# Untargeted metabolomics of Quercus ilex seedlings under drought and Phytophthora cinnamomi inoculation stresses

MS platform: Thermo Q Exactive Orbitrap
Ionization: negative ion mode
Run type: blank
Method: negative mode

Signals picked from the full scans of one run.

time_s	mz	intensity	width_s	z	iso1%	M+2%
391	102.957	1.6e6	7	-	-	-
391	99.926	4.5e5	8	-	-	-
391	113.556	3.5e5	2	-	-	-
392	110.976	3.1e6	9	-	-	-
392	219.951	3.7e5	218	-	-	-
392	279.085	1.5e5	3	-	-	-
392	211.097	1.2e6	3	1	12	-
392	112.969	1.9e5	3	-	-	-
393	78.959	2.7e6	4	-	-	-
393	113.553	3.6e5	2	-	-	-
393	248.972	2.4e5	21	-	-	-
394	112.421	6.8e5	2	-	-	-
394	75.009	4.9e5	4	-	-	-
394	197.963	1.8e6	214	1	3	-
394	115.996	1.8e5	19	-	-	-
394	130.944	3.6e6	6	-	-	-
394	320.890	1.5e5	5	-	-	-
395	112.420	8.9e5	3	-	-	-
395	113.554	8.7e5	5	-	-	-
396	146.966	2.0e5	103	-	-	-
396	161.035	1.9e5	4	-	-	-
396	78.959	2.6e6	3	-	-	-
397	75.009	4.4e5	3	-	-	-
397	130.944	3.8e6	3	-	-	-
397	110.976	3.0e6	4	-	-	-
398	119.908	1.9e5	20	-	-	-
398	113.554	7.0e5	4	-	-	-
398	87.009	5.2e5	17	-	-	-
398	115.996	1.5e5	2	-	-	-
399	110.976	3.2e6	2	-	-	-
399	248.973	2.4e5	17	-	-	-
399	89.024	9.2e5	4	-	-	-
400	117.928	2.0e6	16	-	-	-
400	99.926	4.5e5	7	-	-	-
400	96.974	1.9e5	9	-	-	-
400	130.944	3.7e6	7	-	-	-
400	112.420	8.0e5	5	-	-	-
400	113.555	7.7e5	5	-	-	-
401	110.976	3.1e6	3	-	-	-
401	115.996	1.6e5	3	-	-	-
402	78.959	2.8e6	9	-	-	-
402	144.923	1.7e6	11	-	-	-
403	110.976	3.4e6	3	-	-	-
403	113.556	7.6e5	1	-	-	-
403	112.421	7.0e5	4	-	-	-
404	115.996	1.8e5	6	-	-	-
405	112.419	7.0e5	2	-	-	-
405	152.978	6.6e5	125	-	-	-
405	204.970	1.8e5	29	-	-	-
406	130.944	3.8e6	4	-	-	-
406	89.024	9.2e5	19	-	-	-
406	99.926	4.6e5	3	-	-	-
406	113.553	5.6e5	4	-	-	-
408	170.944	3.9e5	7	-	-	-
408	113.555	7.3e5	2	-	-	-
409	102.957	1.4e6	6	-	-	-
409	236.930	2.3e5	27	-	-	-
409	78.959	2.6e6	3	-	-	-
409	118.926	5.7e5	73	-	-	-
409	113.558	2.4e5	2	-	-	-
409	246.894	1.5e5	4	-	-	-
410	110.976	3.3e6	1	-	-	-
410	99.926	5.1e5	4	-	-	-
410	216.013	4.4e5	6	-	-	-
411	112.419	8.1e5	2	-	-	-
412	112.419	9.5e5	1	-	-	-
413	113.554	5.5e5	4	-	-	-
413	214.145	2.0e5	3	-	-	-
413	144.923	1.9e6	2	-	-	-
413	99.926	4.4e5	4	-	-	-
414	78.959	2.7e6	4	-	-	-
414	102.957	1.6e6	3	-	-	-
414	112.419	8.1e5	3	-	-	-
414	116.933	1.5e5	2	-	-	-
414	144.923	1.9e6	1	-	-	-
415	87.009	5.2e5	127	-	-	-
415	113.557	3.9e5	2	-	-	-
415	78.959	2.4e6	2	-	-	-
415	112.421	7.4e5	3	-	-	-
415	144.923	1.9e6	6	-	-	-
415	113.555	9.4e5	7	-	-	-
416	75.009	5.1e5	38	-	-	-
416	248.971	3.0e5	38	-	-	-
417	78.959	2.6e6	2	-	-	-
417	113.555	9.3e5	1	-	-	-
417	320.891	1.5e5	3	-	-	-
418	117.928	2.0e6	14	-	-	-
418	102.957	1.5e6	4	-	-	-
418	99.926	4.5e5	6	-	-	-
419	113.554	7.1e5	3	-	-	-
419	112.421	6.1e5	3	-	-	-
419	325.184	2.8e5	2	-	-	-
419	112.419	6.8e5	2	-	-	-
421	113.555	8.6e5	5	-	-	-
421	593.129	1.6e5	4	-	-	-
423	112.419	9.0e5	2	-	-	-
423	78.959	2.5e6	2	-	-	-
424	229.025	5.1e5	9	-	-	-
424	99.926	5.2e5	13	-	-	-
424	112.422	6.1e5	1	-	-	-
425	113.025	2.7e5	2	-	-	-
425	304.874	2.2e5	14	-	-	-
425	112.420	8.4e5	2	-	-	-
425	112.959	2.1e5	12	-	-	-
426	113.555	8.9e5	4	-	-	-
426	113.012	1.6e5	8	-	-	-
426	320.889	1.7e5	12	-	-	-
427	236.096	9.6e5	3	1	12	-
428	112.419	1.0e6	3	-	-	-
428	113.556	8.0e5	4	-	-	-
429	113.555	1.0e6	4	-	-	-
429	144.923	1.9e6	8	-	-	-
429	89.024	8.0e5	29	-	-	-
430	119.907	2.1e5	27	-	-	-
430	78.959	2.5e6	3	-	-	-
430	117.928	2.1e6	12	-	-	-
430	102.957	1.6e6	2	-	-	-
430	112.421	7.4e5	4	-	-	-
430	371.900	6.4e5	280	-	-	-
431	325.184	2.1e5	2	-	-	-
431	201.113	8.8e5	3	1	9	-
431	223.095	1.8e5	3	-	-	-
432	113.553	5.1e5	3	-	-	-
433	115.996	1.9e5	6	-	-	-
434	209.094	5.8e5	4	-	-	-
434	99.926	5.5e5	8	-	-	-
434	320.889	1.6e5	5	-	-	-
435	113.556	9.7e5	2	-	-	-
435	78.959	2.5e6	4	-	-	-
436	113.554	9.2e5	7	-	-	-
437	117.928	2.1e6	9	-	-	-
437	96.966	2.0e5	2	-	-	-
437	144.923	2.1e6	8	-	-	-
437	118.926	6.1e5	28	-	-	-
437	266.882	2.3e5	144	-	-	-
438	320.890	1.5e5	6	-	-	-
438	113.557	3.6e5	1	-	-	-
439	102.957	1.8e6	3	-	-	-
439	112.420	1.1e6	8	-	-	-
439	113.555	1.1e6	2	-	-	-
439	210.884	8.4e5	1	-	-	-
439	258.915	7.6e5	404	-	-	-
439	212.882	4.4e5	1	-	-	-
440	112.972	2.5e5	7	-	-	-
442	144.923	2.1e6	4	-	-	-
442	102.957	1.7e6	4	-	-	-
442	290.903	1.5e5	9	-	-	-
443	78.959	2.5e6	4	-	-	-
443	325.184	2.5e5	3	-	-	-
443	99.926	4.8e5	5	-	-	-
444	78.959	2.4e6	4	-	-	-
444	112.422	3.6e5	1	-	-	-
445	320.890	1.5e5	6	-	-	-
445	400.856	1.5e5	20	-	-	-
445	113.555	9.9e5	4	-	-	-
446	113.554	9.1e5	3	-	-	-
446	159.102	2.6e5	4	-	-	-
449	170.944	3.9e5	14	-	-	-
449	151.040	1.6e5	12	-	-	-
450	99.926	5.8e5	6	-	-	-
450	439.888	2.5e5	198	-	-	-
450	112.419	1.1e6	4	-	-	-
451	118.926	6.0e5	46	-	-	-
451	228.160	2.9e5	3	-	-	-
451	78.959	2.4e6	5	-	-	-
452	204.970	1.8e5	19	-	-	-
452	78.959	2.5e6	5	-	-	-
452	154.973	1.2e6	234	-	-	-
452	144.923	2.2e6	2	-	-	-
452	169.087	2.0e5	4	-	-	-
453	112.422	5.2e5	2	-	-	-
454	113.555	1.0e6	2	-	-	-
454	112.972	3.2e5	4	-	-	-
455	162.019	6.1e5	11	-	-	-
455	148.950	1.5e5	12	-	-	-
456	102.957	1.9e6	7	-	-	-
456	144.923	2.4e6	7	-	-	-
456	112.420	1.1e6	4	-	-	-
457	112.420	9.4e5	5	-	-	-
457	421.186	1.9e5	4	-	-	-
458	99.926	5.4e5	7	-	-	-
459	144.923	2.4e6	3	-	-	-
459	112.423	2.2e5	2	-	-	-
459	113.556	8.3e5	2	-	-	-
460	112.422	5.7e5	2	-	-	-
460	188.951	3.6e5	4	-	-	-
460	190.948	2.3e5	5	-	-	-
461	144.923	2.2e6	1	-	-	-
461	78.959	2.4e6	7	-	-	-
461	113.554	9.9e5	4	-	-	-
461	99.926	5.6e5	7	-	-	-
462	117.928	2.3e6	25	-	-	-
463	115.996	1.8e5	13	-	-	-
463	150.983	1.7e5	34	-	-	-
463	241.913	3.3e5	234	-	-	-
463	113.011	2.1e5	4	-	-	-
463	251.092	1.5e5	3	-	-	-
464	78.959	2.4e6	3	-	-	-
464	89.024	8.7e5	11	-	-	-
464	112.946	3.3e5	4	-	-	-
464	221.082	2.5e5	4	-	-	-
464	144.923	2.4e6	9	-	-	-
464	102.957	1.7e6	13	-	-	-
464	113.025	4.5e5	3	-	-	-
465	113.556	1.1e6	2	-	-	-
465	163.897	2.0e5	176	-	-	-
466	113.554	8.6e5	3	-	-	-
467	75.009	4.6e5	139	-	-	-
467	99.926	5.8e5	5	-	-	-
467	173.118	2.8e5	4	-	-	-
467	248.972	3.3e5	81	-	-	-
468	334.869	1.7e5	22	-	-	-
469	78.959	2.2e6	4	-	-	-
469	215.129	6.3e5	3	-	-	-
469	115.996	1.5e5	5	-	-	-
470	112.420	1.0e6	7	-	-	-
470	236.887	3.8e5	333	-	-	-
470	89.024	6.9e5	4	-	-	-
471	144.923	2.4e6	3	-	-	-
471	113.552	1.8e5	6	-	-	-
472	261.939	1.6e5	6	-	-	-
474	112.423	2.9e5	3	-	-	-
475	101.941	1.5e5	33	-	-	-
475	113.555	1.0e6	6	-	-	-
476	78.959	2.1e6	3	-	-	-
476	89.024	7.2e5	4	-	-	-
476	113.554	5.8e5	5	-	-	-
476	112.419	6.7e5	2	-	-	-
477	113.557	5.9e5	2	-	-	-
477	113.558	1.5e5	4	-	-	-
477	112.946	3.5e5	6	-	-	-
477	96.966	2.0e5	21	-	-	-
479	78.959	2.2e6	4	-	-	-
479	89.024	7.6e5	5	-	-	-
479	117.928	2.2e6	7	-	-	-
479	102.957	2.0e6	8	-	-	-
480	112.420	9.9e5	8	-	-	-
480	113.556	9.3e5	3	-	-	-
480	99.926	6.1e5	16	-	-	-
480	112.418	7.6e5	4	-	-	-
481	305.081	1.2e6	3	1	23	21
481	253.144	2.5e5	3	-	-	-
481	249.113	1.7e5	2	-	-	-
481	144.923	2.5e6	11	-	-	-
481	193.087	8.8e5	3	1	13	-
482	78.959	2.2e6	2	-	-	-
482	251.128	1.5e5	4	-	-	-
484	242.176	2.2e6	3	1	14	-
484	251.092	2.1e5	5	-	-	-
484	207.102	1.7e5	3	-	-	-
484	310.163	2.3e5	3	-	-	-
485	117.928	2.2e6	6	-	-	-
485	89.024	7.5e5	8	-	-	-
485	113.557	4.6e5	2	-	-	-
485	113.555	9.4e5	3	-	-	-
485	112.420	9.4e5	4	-	-	-
486	78.959	2.3e6	4	-	-	-
487	119.907	2.0e5	6	-	-	-
488	144.923	2.7e6	8	-	-	-
488	99.926	6.1e5	3	-	-	-
489	113.554	7.1e5	2	-	-	-
490	144.923	2.4e6	2	-	-	-
491	78.959	2.2e6	6	-	-	-
491	112.422	5.0e5	1	-	-	-
491	89.024	7.5e5	5	-	-	-
492	144.923	2.2e6	2	-	-	-
493	113.556	6.5e5	2	-	-	-
493	112.419	6.5e5	2	-	-	-
493	173.118	4.5e5	4	1	16	-
493	115.920	2.7e6	107	-	-	-
493	112.946	3.2e5	5	-	-	-
493	112.996	2.9e5	4	-	-	-
493	112.972	2.5e5	10	-	-	-
494	78.959	2.1e6	2	-	-	-
494	431.228	1.6e5	2	-	-	-
495	112.422	4.3e5	2	-	-	-
495	144.923	2.8e6	4	-	-	-
495	118.926	5.5e5	5	-	-	-
495	113.553	4.5e5	3	-	-	-
495	99.926	6.9e5	9	-	-	-
497	89.024	6.6e5	1	-	-	-
497	112.946	3.8e5	5	-	-	-
498	297.170	3.4e5	3	-	-	-
498	113.555	1.0e6	5	-	-	-
498	112.420	1.0e6	5	-	-	-
498	89.024	6.6e5	3	-	-	-
498	113.024	4.2e5	4	-	-	-
498	248.973	3.5e5	66	-	-	-
498	112.996	3.1e5	6	-	-	-
498	113.556	3.8e5	2	-	-	-
499	78.959	2.1e6	3	-	-	-
499	295.155	2.4e5	3	-	-	-
499	113.011	2.0e5	11	-	-	-
500	99.926	7.4e5	15	1	13	-
501	174.887	1.7e5	48	-	-	-
501	112.420	9.9e5	1	-	-	-
501	89.024	6.9e5	1	-	-	-
501	229.144	3.7e5	3	-	-	-
502	144.923	2.8e6	3	-	-	-
502	78.959	2.1e6	2	-	-	-
502	89.024	6.5e5	2	-	-	-
503	113.555	1.0e6	5	-	-	-
503	207.139	5.0e5	3	-	-	-
504	113.024	4.0e5	3	-	-	-
505	112.420	9.7e5	4	-	-	-
505	78.959	2.1e6	3	-	-	-
505	295.154	2.2e5	3	-	-	-
505	113.012	2.1e5	11	-	-	-
506	89.024	7.4e5	4	-	-	-
507	102.957	1.9e6	26	-	-	-
507	144.923	3.0e6	6	-	-	-
507	113.555	1.0e6	2	-	-	-
507	112.420	1.0e6	4	-	-	-
509	113.556	9.7e5	1	-	-	-
509	248.973	3.2e5	27	-	-	-
509	375.103	3.1e5	2	-	-	-
509	112.423	1.7e5	4	-	-	-
509	78.959	2.2e6	5	-	-	-
509	239.129	1.9e6	3	1	13	-
509	307.116	3.4e5	3	-	-	-
509	102.957	1.8e6	3	-	-	-
509	89.024	7.1e5	3	-	-	-
509	195.139	2.4e5	3	-	-	-
510	101.934	1.8e6	2	-	-	-
510	78.959	2.0e6	4	-	-	-
512	255.106	9.3e5	3	1	10	-
512	112.959	1.9e5	21	-	-	-
512	144.923	2.9e6	5	-	-	-
512	113.026	2.0e5	2	-	-	-
512	89.024	6.8e5	2	-	-	-
513	112.421	4.0e5	1	-	-	-
513	113.024	3.7e5	3	-	-	-
514	112.420	1.0e6	5	-	-	-
514	99.926	6.7e5	2	-	-	-
515	78.959	2.2e6	3	-	-	-
515	113.554	1.0e6	3	-	-	-
515	89.024	6.3e5	3	-	-	-
516	112.421	9.3e5	2	-	-	-
517	315.181	2.0e5	3	-	-	-
517	89.024	7.1e5	12	-	-	-
518	112.422	3.0e5	2	-	-	-
518	497.138	2.9e5	3	1	29	-
518	481.121	1.9e5	3	-	-	-
518	329.152	1.6e5	3	-	-	-
518	361.163	3.2e6	3	1	20	3
518	429.150	1.1e6	3	1	18	-
518	236.105	1.0e6	3	1	15	-
518	391.152	7.6e5	3	1	20	-
518	413.134	4.0e5	3	-	-	-
518	423.133	2.3e5	3	-	-	-
519	221.154	9.6e5	3	1	17	-
519	220.146	4.2e5	3	-	-	-
519	407.168	3.2e5	3	-	-	-
519	565.125	1.8e5	3	-	-	-
519	351.134	1.7e5	3	-	-	-
519	116.933	1.6e5	2	-	-	-
519	112.420	8.2e5	5	-	-	-
519	99.926	7.7e5	6	-	-	-
519	113.555	7.4e5	2	-	-	-
519	491.121	1.6e5	3	-	-	-
520	78.959	2.0e6	4	-	-	-
520	113.556	8.0e5	1	-	-	-
520	101.934	2.0e6	2	-	-	-
522	101.934	1.9e6	2	-	-	-
522	117.928	2.4e6	98	-	-	-
522	78.959	2.0e6	4	-	-	-
523	113.556	9.3e5	1	-	-	-
523	119.907	2.0e5	20	-	-	-
523	309.170	3.7e5	3	-	-	-
524	113.554	6.4e5	4	-	-	-
524	248.972	3.8e5	17	-	-	-
524	112.419	7.1e5	2	-	-	-
524	118.926	6.7e5	39	-	-	-
524	116.933	1.5e5	1	-	-	-
525	78.959	2.0e6	1	-	-	-
525	102.957	1.9e6	3	-	-	-
525	113.556	5.3e5	3	-	-	-
525	224.092	1.7e5	3	-	-	-
526	113.555	1.1e6	2	-	-	-
526	112.420	1.1e6	2	-	-	-
526	78.959	2.0e6	5	-	-	-
527	99.926	7.6e5	12	1	14	-
528	113.553	4.9e5	2	-	-	-
528	325.201	1.8e5	2	-	-	-
528	112.418	4.9e5	1	-	-	-
528	112.990	3.0e6	11	-	-	-
528	89.024	6.4e5	2	-	-	-
528	243.160	4.3e5	3	-	-	-
529	113.556	1.1e6	2	-	-	-
529	112.420	1.1e6	2	-	-	-
529	194.082	2.0e6	3	1	12	-
529	113.554	8.8e5	3	-	-	-
529	308.075	5.0e5	3	-	-	-
529	187.134	3.4e5	3	-	-	-
530	118.932	2.6e5	152	-	-	-
530	101.934	2.2e6	5	-	-	-
530	426.967	2.4e5	3	-	-	-
530	271.097	1.6e5	2	-	-	-
530	145.941	1.5e5	44	-	-	-
531	146.923	4.8e5	407	-	-	-
